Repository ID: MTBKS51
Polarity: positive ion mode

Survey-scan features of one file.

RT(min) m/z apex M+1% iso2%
4.91 440.018 5.2e1 - -
4.92 469.186 1.1e2 - -
4.92 229.979 7.8e1 - -
4.92 231.981 3.5e1 - -
4.93 365.176 1.1e2 - -
4.94 251.188 3.9e1 - -
4.96 733.096 9.2e1 - -
4.96 690.108 3.7e1 - -
4.96 749.091 3.4e1 - -
4.96 718.066 3.3e1 - -
4.96 176.048 3.1e1 - -
4.97 739.098 1.0e2 - -
4.97 207.421 9.2e1 - -
4.97 730.095 4.7e1 - -
4.97 531.031 3.5e1 - -
4.98 372.133 1.1e2 35 -
4.98 1046.239 8.3e1 - -
4.98 1073.188 5.9e1 - -
4.98 732.092 5.8e1 - -
4.98 680.163 4.5e1 - -
4.98 1019.247 3.5e1 - -
4.99 399.009 3.8e1 - -
5.00 229.982 6.4e1 - -
5.01 154.992 5.0e1 - -
5.02 229.979 3.1e1 - -
5.07 111.984 4.4e1 - -
5.07 182.193 8.3e1 - -
5.11 169.982 3.6e1 - -
5.12 371.211 4.4e1 - -
5.12 133.103 9.4e1 - -
5.12 424.123 6.1e1 - -
5.13 209.159 6.1e1 - -
5.14 182.977 4.2e1 - -
5.15 102.014 4.5e1 - -
5.18 237.117 5.2e1 - -
5.20 124.114 1.0e2 - -
5.20 238.100 7.3e1 - -
5.20 420.071 4.5e1 - -
5.21 400.152 6.9e1 34 -
5.21 204.094 6.5e1 - -
5.22 188.114 8.2e1 - -
5.22 408.111 7.2e1 - -
5.22 520.035 5.3e1 - -
5.23 519.044 4.4e1 - -
5.23 111.986 3.7e1 - -
5.26 154.995 5.3e1 - -
5.27 169.984 3.2e1 - -
5.30 747.329 6.2e1 51 -
5.34 237.118 7.0e1 - -
5.35 823.357 4.4e1 63 -
5.35 840.345 4.1e1 - -
5.40 111.985 4.2e1 - -
5.40 440.081 3.8e1 - -
5.41 141.962 8.8e1 - -
5.41 559.153 6.1e1 - -
5.41 693.121 5.2e1 - -
5.41 615.181 4.8e1 - -
5.42 502.183 4.5e1 - -
5.42 635.172 3.5e1 - -
5.42 663.153 3.2e1 - -
5.43 610.221 1.1e2 - -
5.43 624.232 7.6e1 - -
5.43 557.173 5.0e1 31 -
5.43 182.978 4.6e1 - -
5.43 441.057 4.6e1 - -
5.44 692.114 7.2e1 - -
5.44 1207.380 3.5e1 - -
5.45 687.132 4.2e1 - -
5.45 169.982 3.4e1 - -
5.51 186.960 9.7e1 - -
5.52 611.229 3.2e1 - -
5.53 102.014 3.8e1 - -
5.58 102.017 4.6e1 - -
5.66 111.984 4.3e1 - -
5.66 442.100 3.4e1 - -
5.70 203.135 3.4e1 - -
5.71 102.015 4.9e1 - -
5.73 647.124 6.1e1 - -
5.73 646.111 8.2e1 - -
5.73 778.350 4.4e1 - -
5.73 687.144 3.2e1 - -
5.74 351.110 1.0e2 - -
5.76 617.157 6.1e1 - -
5.77 154.995 5.6e1 - -
5.78 441.055 4.7e1 - -
5.83 111.986 4.0e1 - -
5.89 434.079 7.3e1 - -
5.89 502.089 3.5e1 - -
5.89 548.054 3.3e1 - -
5.90 202.130 1.2e2 - -
5.90 467.080 3.6e1 - -
5.91 422.131 1.0e2 - -
5.91 414.169 9.0e1 27 18
5.91 218.109 8.8e1 - -
5.91 837.370 5.2e1 49 -
5.92 399.171 9.6e1 - -
5.92 453.083 5.0e1 - -
5.93 252.112 1.1e2 18 -
5.94 218.106 9.5e1 - -
5.94 154.991 6.2e1 - -
5.94 454.086 3.5e1 - -
5.94 111.022 8.9e1 - -
5.98 369.126 8.9e1 31 -
6.00 325.109 3.1e1 - -
6.03 325.117 3.3e1 - -
6.04 158.006 1.2e2 - -
6.05 369.121 9.5e1 - -
6.07 159.971 3.2e1 - -
6.11 154.993 5.6e1 - -
6.25 111.988 3.9e1 - -
6.27 576.188 6.1e1 - -
6.27 102.014 3.4e1 - -
6.27 207.070 4.6e1 - -
6.28 154.991 5.8e1 - -
6.29 576.195 5.0e1 - -
6.31 112.017 3.6e1 - -
6.33 182.983 4.6e1 - -
6.37 169.981 3.7e1 - -
6.38 102.016 4.5e1 - -
6.40 186.963 1.1e2 - -
6.41 154.991 7.1e1 - -
6.41 159.969 3.5e1 - -
6.44 156.971 3.2e1 - -
6.48 111.987 4.8e1 - -
6.57 182.975 4.8e1 - -
6.62 182.980 6.0e1 - -
6.64 115.968 3.1e1 - -
6.69 159.966 3.5e1 - -
6.70 102.020 5.5e1 - -
6.72 159.967 3.9e1 - -
6.74 111.986 4.7e1 - -
6.74 156.973 3.3e1 - -
6.77 171.998 3.3e1 - -
6.78 182.979 5.1e1 - -
6.82 141.962 9.5e1 - -
6.86 115.968 3.6e1 - -
6.89 182.980 4.8e1 - -
6.91 169.982 4.0e1 - -
6.93 156.978 3.4e1 - -
6.95 154.993 6.8e1 - -
7.05 186.960 1.1e2 - -
7.06 130.011 8.5e1 - -
7.09 156.975 3.2e1 - -
7.16 111.987 4.1e1 - -
7.20 159.970 3.4e1 - -
7.25 102.015 5.1e1 - -
7.30 111.986 4.3e1 - -
7.31 182.979 5.5e1 - -
7.33 102.016 4.3e1 - -
7.39 154.993 6.1e1 - -
7.41 111.983 4.2e1 - -
7.43 169.983 3.4e1 - -
7.46 102.015 3.8e1 - -
7.46 171.996 3.1e1 - -
7.48 159.970 3.6e1 - -
7.50 102.020 3.5e1 - -
7.52 156.972 3.3e1 - -
7.62 154.993 6.1e1 - -
7.64 169.981 4.1e1 - -
7.64 139.990 3.5e1 - -
7.67 102.017 4.7e1 - -
7.68 149.955 3.2e1 - -
7.74 159.968 3.4e1 - -
7.75 111.986 4.6e1 - -
7.76 128.954 1.1e2 - -
7.77 156.969 3.4e1 - -
7.83 154.992 6.7e1 - -
7.83 115.968 3.4e1 - -
7.85 169.979 3.2e1 - -
7.91 171.995 3.4e1 - -
7.92 169.983 3.5e1 - -
7.92 149.957 3.1e1 - -
7.95 518.121 3.8e1 - -
7.96 482.230 6.5e1 20 -
7.98 159.970 4.1e1 - -
8.03 169.982 3.3e1 - -
8.04 518.111 3.6e1 - -
8.05 182.982 5.0e1 - -
8.10 154.994 5.8e1 - -
8.11 111.986 4.8e1 - -
8.13 182.977 5.3e1 - -
8.14 159.969 3.3e1 - -
8.15 154.990 6.1e1 - -
8.15 149.957 4.1e1 - -
8.17 184.987 4.2e1 - -
8.19 228.199 6.2e1 - -
8.25 139.992 3.3e1 - -
8.25 171.995 3.1e1 - -
8.25 111.989 3.7e1 - -
8.26 141.963 8.3e1 - -
8.26 661.266 4.4e1 - -
8.27 156.976 3.1e1 - -
8.30 228.202 4.3e1 - -
8.32 186.961 1.2e2 - -
8.33 169.983 3.4e1 18 -
8.34 159.968 3.4e1 - -
8.35 228.199 5.3e1 - -
8.40 115.967 3.1e1 - -
8.41 139.990 3.3e1 - -
8.45 102.016 5.8e1 - -
8.46 159.971 3.6e1 - -
8.50 182.974 6.3e1 - -
8.53 661.265 3.1e1 - -
8.57 154.989 5.8e1 - -
8.58 169.982 3.7e1 - -
8.60 149.957 4.5e1 - -
8.69 186.961 1.2e2 12 -
8.70 182.979 5.1e1 - -
8.71 169.980 4.1e1 - -
8.78 139.992 3.8e1 - -
8.80 158.006 1.1e2 - -
8.83 675.278 9.8e1 70 -
8.84 675.271 1.1e2 63 -
8.85 169.984 3.8e1 - -
8.85 154.996 5.0e1 - -
8.86 110.020 6.1e1 - -
8.87 139.990 3.4e1 - -
8.90 409.171 6.2e1 - -
8.90 154.992 5.6e1 - -
8.90 182.981 5.4e1 - -
8.90 487.108 3.3e1 - -
8.90 475.259 3.1e1 - -
8.91 121.067 9.3e1 - -
8.91 790.394 7.7e1 - -
8.91 466.229 7.2e1 30 -
8.91 486.105 6.3e1 - -
8.91 281.110 3.7e1 - -
8.91 488.269 3.2e1 - -
8.92 409.166 6.2e1 - -
8.92 369.176 4.5e1 - -
8.93 267.127 8.2e1 - -
8.93 425.148 5.5e1 - -
8.93 281.106 4.5e1 - -
8.95 102.013 3.4e1 - -
8.96 433.250 3.8e1 - -
8.96 405.219 3.5e1 - -
8.98 432.247 7.7e1 - -
8.98 171.996 3.1e1 - -
9.00 369.177 3.8e1 - -
9.01 405.216 3.4e1 - -
9.01 425.144 4.5e1 - -
9.03 102.016 4.1e1 - -
9.06 488.279 3.2e1 - -
9.07 281.110 3.3e1 - -
9.07 486.110 4.3e1 - -
9.08 466.223 3.7e1 43 -
9.10 154.992 6.4e1 - -
9.11 139.990 3.2e1 - -
9.12 474.256 7.3e1 - -
9.19 128.954 8.6e1 11 -
9.21 432.247 6.6e1 - -
9.21 425.142 3.2e1 - -
9.23 139.990 3.6e1 - -
9.23 159.970 3.6e1 - -
9.27 242.288 5.0e1 - -
9.29 474.257 5.9e1 - -
9.29 389.190 3.5e1 - -
9.32 675.281 4.6e1 - -
9.32 154.996 4.4e1 - -
9.34 158.006 1.1e2 - -
9.35 432.242 5.5e1 - -
9.37 419.235 5.5e1 - -
9.38 186.959 1.1e2 - -
9.38 389.195 4.2e1 - -
9.39 675.274 4.4e1 - -
9.41 121.067 4.7e1 - -
9.42 184.988 3.6e1 - -
9.43 115.968 3.2e1 - -
9.45 169.981 4.2e1 - -
9.45 432.249 3.7e1 - -
9.45 102.510 3.6e1 - -
9.46 184.984 4.5e1 16 -
9.54 100.511 3.2e1 - -
9.57 171.996 3.3e1 - -
9.58 182.977 5.1e1 - -
9.68 169.981 3.2e1 21 -
9.71 242.291 3.3e1 - -
9.74 139.990 3.7e1 - -
9.78 128.954 7.9e1 8 -
9.78 169.984 3.4e1 - -
9.78 115.968 3.3e1 - -
9.78 102.510 3.3e1 - -
9.79 154.994 5.5e1 - -
9.85 141.964 8.0e1 - -
9.87 184.984 3.4e1 - -
9.88 154.990 5.6e1 - -
9.89 102.016 3.7e1 - -
9.89 111.984 3.6e1 - -
9.89 135.118 4.6e1 - -
9.91 186.963 9.9e1 - -
9.91 184.988 3.8e1 - -
9.91 337.238 3.2e1 - -
9.98 347.304 3.5e1 - -
9.99 297.247 3.5e1 - -
10.00 111.987 4.2e1 - -
10.00 346.300 9.9e1 - -
10.01 390.329 4.9e1 - -
10.02 135.120 6.2e1 - -
10.04 191.184 6.1e1 - -
10.07 169.983 4.3e1 - -
10.08 376.312 4.8e1 - -
10.09 390.330 9.1e1 - -
10.09 186.960 8.9e1 - -
10.09 141.962 7.1e1 - -
10.12 186.961 8.9e1 - -
10.19 154.990 6.2e1 - -
10.20 391.323 3.4e1 - -
10.22 390.323 5.7e1 - -
10.27 354.290 5.3e1 - -
10.27 381.266 3.4e1 - -
10.28 184.986 4.5e1 - -
10.33 130.969 7.2e1 - -
10.33 141.962 6.4e1 - -
10.33 149.957 5.1e1 - -
10.36 186.962 9.6e1 - -
10.37 337.239 3.4e1 - -
10.39 111.987 3.2e1 - -
10.40 154.993 5.7e1 - -
10.40 184.987 3.9e1 - -
10.44 141.964 6.9e1 - -
10.48 139.991 4.4e1 - -
10.50 182.977 5.7e1 - -
10.51 184.989 3.9e1 - -
10.53 115.968 3.3e1 - -
10.60 390.331 5.1e1 - -
10.63 346.298 4.4e1 - -
10.68 184.990 4.1e1 - -
10.70 186.963 7.9e1 - -
10.73 101.073 3.2e1 - -
10.74 156.977 3.2e1 - -
10.75 110.021 6.5e1 - -
10.77 151.953 3.7e1 - -
10.79 139.993 4.8e1 - -
10.80 158.006 1.0e2 - -
10.83 149.956 5.1e1 - -
10.84 354.291 5.4e1 34 -
10.89 151.952 3.7e1 - -
10.90 111.989 3.2e1 - -
10.93 186.962 7.3e1 - -
10.99 182.976 5.1e1 - -
11.04 186.965 7.4e1 - -
11.06 141.963 6.6e1 - -
11.08 141.967 6.1e1 - -
11.08 149.957 5.5e1 - -
11.08 153.960 3.5e1 - -
11.11 182.989 3.6e1 - -
11.15 141.962 5.9e1 - -
11.15 154.992 4.8e1 - -
11.18 111.986 3.7e1 - -
11.22 186.963 7.5e1 - -
11.22 130.969 5.0e1 - -
11.26 182.993 3.5e1 - -
11.28 154.991 4.6e1 - -
11.33 154.996 4.5e1 - -
11.34 184.991 5.2e1 - -
11.36 184.989 4.7e1 - -
11.37 143.963 3.2e1 - -
11.42 141.963 7.4e1 - -
11.42 182.988 4.4e1 - -
11.53 186.964 7.9e1 - -
11.57 335.287 3.5e1 - -
11.59 154.990 4.7e1 - -
11.64 184.988 5.2e1 - -
11.66 149.956 5.5e1 - -
11.66 572.444 4.2e1 - -
11.66 101.072 3.1e1 - -
11.71 572.451 5.6e1 - -
11.71 153.955 3.2e1 - -
11.73 616.470 3.9e1 - -
11.76 484.398 9.1e1 - -
11.76 182.962 3.7e1 - -
11.76 410.356 3.6e1 - -
11.77 139.994 5.9e1 - -
11.78 498.405 4.1e1 - -
11.83 396.336 5.0e1 - -
11.85 529.426 3.2e1 - -
11.90 154.995 3.3e1 - -
11.91 186.967 6.9e1 - -
11.92 542.429 3.4e1 - -
11.97 485.400 4.4e1 - -
11.99 396.343 5.5e1 - -
11.99 111.523 5.2e1 - -
11.99 498.403 4.9e1 - -
11.99 101.073 3.2e1 - -
12.01 151.955 3.7e1 - -
12.02 454.378 5.7e1 - -
12.02 401.292 3.3e1 - -
12.02 153.960 3.1e1 - -
12.03 542.436 5.4e1 - -
12.03 616.480 4.0e1 - -
12.04 410.356 5.4e1 44 -
12.05 130.969 3.7e1 - -
12.05 441.366 3.2e1 - -
12.06 366.327 4.5e1 - -
12.08 542.443 4.2e1 29 -
12.09 182.967 6.2e1 - -
12.10 498.411 5.1e1 - -
12.10 380.336 3.8e1 - -
12.12 186.987 4.1e1 - -
12.13 440.363 9.9e1 - -
